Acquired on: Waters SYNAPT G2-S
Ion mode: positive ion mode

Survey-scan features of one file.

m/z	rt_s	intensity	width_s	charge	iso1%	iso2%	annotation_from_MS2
673.412	531	2.9e4	26	1	52	-
758.006	531	2.6e4	14	-	-	-
652.400	531	1.6e4	25	-	-	-
656.073	531	1.6e4	30	3	99	-
591.381	531	1.2e4	35	-	-	-
671.083	531	1.1e4	35	-	-	-
667.429	531	9.5e3	43	-	-	-
564.350	531	9.3e3	23	-	-	-
639.745	531	7.8e3	26	-	-	-
496.339	534	4.0e6	18	-	-	-	LPC 16:0, C24H50NO7P [M+H]+
621.398	534	1.2e5	13	-	-	-
716.458	534	9.7e4	18	2	75	-
738.471	534	8.2e4	21	-	-	-
104.108	534	4.4e4	25	-	-	-
811.517	534	3.6e4	26	-	-	-
713.980	534	3.4e4	13	-	-	-
833.531	534	3.0e4	21	1	55	-
563.685	534	2.5e4	25	-	-	-
629.386	534	2.1e4	13	2	60	-
641.400	534	1.7e4	25	3	93	-
626.723	534	1.6e4	18	3	91	-
747.460	534	1.1e4	18	-	-	-
690.761	534	5.7e3	48	-	-	-
694.445	539	1.1e5	26	1	38	-
599.386	539	1.1e5	14	1	26	-
789.505	539	4.8e4	26	1	45	-
534.332	539	3.6e4	13	-	-	-
597.374	539	3.0e4	18	-	-	-
612.049	539	1.8e4	18	3	113	-
607.873	539	1.2e4	23	-	-	-
778.512	539	1.1e4	26	-	-	-
675.755	539	9.8e3	21	-	-	-
797.994	539	7.9e3	18	-	-	-
650.418	543	1.2e5	26	2	66	-
672.432	543	1.1e5	14	-	-	-
745.478	543	6.2e4	18	2	80	-
767.490	543	4.9e4	18	-	-	-
658.406	543	2.6e4	13	-	-	-
840.539	543	1.9e4	13	2	93	-
631.395	543	1.9e4	21	3	77	-
680.921	543	1.7e4	18	2	99	-
646.071	543	1.5e4	21	3	105	-
734.488	543	1.4e4	21	-	-	-
754.467	543	1.1e4	34	-	-	-
776.476	543	8.4e3	86	-	-	-
655.403	543	7.4e3	26	-	-	-
709.779	543	5.5e3	23	-	-	-
124.965	543	4.7e3	103	-	-	-
723.465	548	6.8e4	16	1	50	-
818.524	548	2.6e4	27	-	-	-
731.453	548	2.1e4	13	-	-	-
792.496	548	7.5e3	26	-	-	-
727.458	552	1.9e5	18	1	40	14
772.486	552	8.1e4	18	1	33	-
679.439	552	6.7e4	26	2	68	-
701.452	552	6.4e4	18	-	-	-
774.497	552	4.2e4	16	1	42	-
816.510	552	3.4e4	18	-	-	-
796.512	552	3.2e4	18	-	-	-
749.490	552	2.0e4	57	-	-	-
587.369	552	1.9e4	18	-	-	-
687.428	552	1.7e4	52	2	78	-
709.941	552	1.5e4	43	2	103	-
614.379	552	1.4e4	27	1	56	-
669.410	552	1.1e4	61	-	-	-
650.741	552	9.8e3	21	-	-	-
161.118	552	3.7e3	43	-	-	-
639.405	556	2.6e5	16	-	-	-
683.432	556	8.7e4	13	1	41	-
752.484	556	3.8e4	16	-	-	-
847.542	556	1.6e4	52	-	-	-
636.066	556	1.1e4	21	-	-	-
665.915	556	1.0e4	21	-	-	-
649.417	556	7.0e3	34	-	-	-
634.409	556	6.6e3	21	-	-	-
730.470	561	3.8e4	18	-	-	-
825.526	561	1.8e4	60	-	-	-
643.900	561	1.1e4	30	-	-	-
733.795	561	8.4e3	38	-	-	-
685.101	561	6.3e3	21	-	-	-
668.430	561	5.9e3	34	-	-	-
708.455	565	3.5e4	35	-	-	-
781.502	565	2.6e4	30	2	65	-
697.436	565	2.3e4	53	-	-	-
803.516	565	2.2e4	23	-	-	-
133.086	565	1.6e4	87	-	-	-
735.470	565	1.3e4	25	-	-	-
655.414	565	1.3e4	39	-	-	-
147.102	565	1.1e4	69	-	-	-
806.565	565	1.1e4	39	-	-	-
653.407	565	1.1e4	103	-	-	-
191.128	565	1.0e4	73	-	-	-
177.112	565	9.2e3	78	-	-	-
704.456	565	8.6e3	60	-	-	-
713.430	565	8.1e3	30	-	-	-
103.076	565	7.0e3	69	-	-	-
249.170	565	6.2e3	69	-	-	-
690.428	570	1.8e4	43	-	-	-
757.475	570	1.7e4	57	-	-	-
688.428	570	1.6e4	52	-	-	-
